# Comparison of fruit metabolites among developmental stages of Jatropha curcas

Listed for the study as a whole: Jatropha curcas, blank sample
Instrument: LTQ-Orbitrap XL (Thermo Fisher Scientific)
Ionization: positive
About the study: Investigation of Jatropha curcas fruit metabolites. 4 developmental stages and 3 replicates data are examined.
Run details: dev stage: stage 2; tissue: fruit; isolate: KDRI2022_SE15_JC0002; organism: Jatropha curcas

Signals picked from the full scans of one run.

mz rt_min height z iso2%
102.091 39.69 1.6e6 - -
102.091 39.81 1.9e6 - -
102.091 39.97 2.0e6 - -
102.091 40.09 2.0e6 - -
315.195 40.09 7.6e5 1 -
886.536 40.18 1.6e6 1 11
864.554 40.20 7.6e6 1 12
881.581 40.20 1.3e6 1 11
102.091 40.26 2.0e6 - -
102.091 40.44 2.0e6 - -
478.292 40.53 5.9e6 1 3
518.323 40.67 4.8e6 1 4
353.268 40.85 1.6e6 1 2
102.091 41.01 2.1e6 - -
811.417 41.01 8.9e5 - -
102.091 41.07 1.5e6 - -
810.414 41.10 2.4e6 2 -
295.226 41.22 4.0e6 1 1
313.237 41.22 1.2e6 1 2
335.219 41.22 1.1e6 1 2
478.292 41.35 8.0e5 1 4
102.091 41.53 1.5e6 - -
522.282 41.56 1.5e6 1 3
293.211 41.62 4.0e7 1 1
315.193 41.62 1.3e6 1 2
607.397 41.62 8.0e5 1 7
275.200 41.62 7.5e5 1 -
585.415 41.62 6.9e5 1 6
518.324 41.65 7.1e5 1 4
102.091 41.77 1.8e6 - -
277.216 41.83 5.7e6 1 2
553.424 41.83 1.5e6 1 6
102.091 41.92 1.5e6 - -
102.091 41.98 1.6e6 - -
278.219 42.13 7.4e5 1 -
351.253 42.16 7.7e5 1 -
102.091 42.25 1.7e6 - -
293.211 42.28 1.4e6 1 -
102.091 42.41 1.7e6 - -
485.287 42.59 2.3e6 - -
467.276 42.59 1.1e6 - -
313.273 42.59 8.2e5 1 -
102.091 42.76 1.7e6 - -
102.091 42.83 1.4e6 - -
102.091 43.15 1.9e6 - -
102.091 43.37 1.6e6 - -
293.211 43.51 4.1e6 1 2
347.219 43.66 8.3e5 1 1
102.091 43.82 1.5e6 - -
102.091 43.88 1.3e6 - -
279.232 43.94 1.3e6 1 2
786.600 44.10 7.0e5 - -
102.091 44.13 1.6e6 - -
102.091 44.22 1.1e6 - -
454.292 44.25 1.1e6 1 2
102.091 44.47 1.1e6 - -
102.091 44.60 1.4e6 - -
102.091 44.92 1.3e6 - -
102.091 45.07 1.5e6 - -
102.091 45.13 1.3e6 - -
520.339 45.22 3.8e6 1 4
295.226 45.22 1.6e6 1 2
102.091 45.22 1.6e6 - -
102.091 45.40 1.4e6 - -
102.091 45.65 1.2e6 - -
295.227 45.68 1.9e6 1 1
102.091 45.77 1.2e6 - -
102.091 46.12 1.2e6 - -
102.091 46.15 1.2e6 - -
540.612 46.47 9.7e5 3 -
102.091 46.65 1.3e6 - -
102.091 46.72 1.1e6 - -
102.091 47.03 1.0e6 - -
102.091 47.12 1.0e6 - -
433.235 47.21 5.4e6 1 2
865.463 47.21 1.3e6 1 14
102.091 47.21 8.8e5 - -
415.224 47.21 8.0e5 1 2
102.091 47.37 1.0e6 - -
349.274 47.67 1.2e6 1 2
353.269 47.73 1.6e6 1 3
335.258 47.73 1.6e6 1 2
102.091 47.97 8.6e5 - -
102.091 48.41 8.4e5 - -
337.274 50.21 1.3e6 1 2
609.281 50.48 2.5e6 1 7
607.291 50.62 4.4e6 1 7
338.342 51.36 7.6e6 1 3
1123.678 52.85 9.6e5 1 23
235.180 54.14 1.0e7 - -
376.038 54.14 4.0e6 1 95
380.032 54.14 1.2e6 - -
593.276 55.29 4.1e6 1 8
236.184 55.61 1.5e6 - -
621.271 56.82 9.5e5 1 -
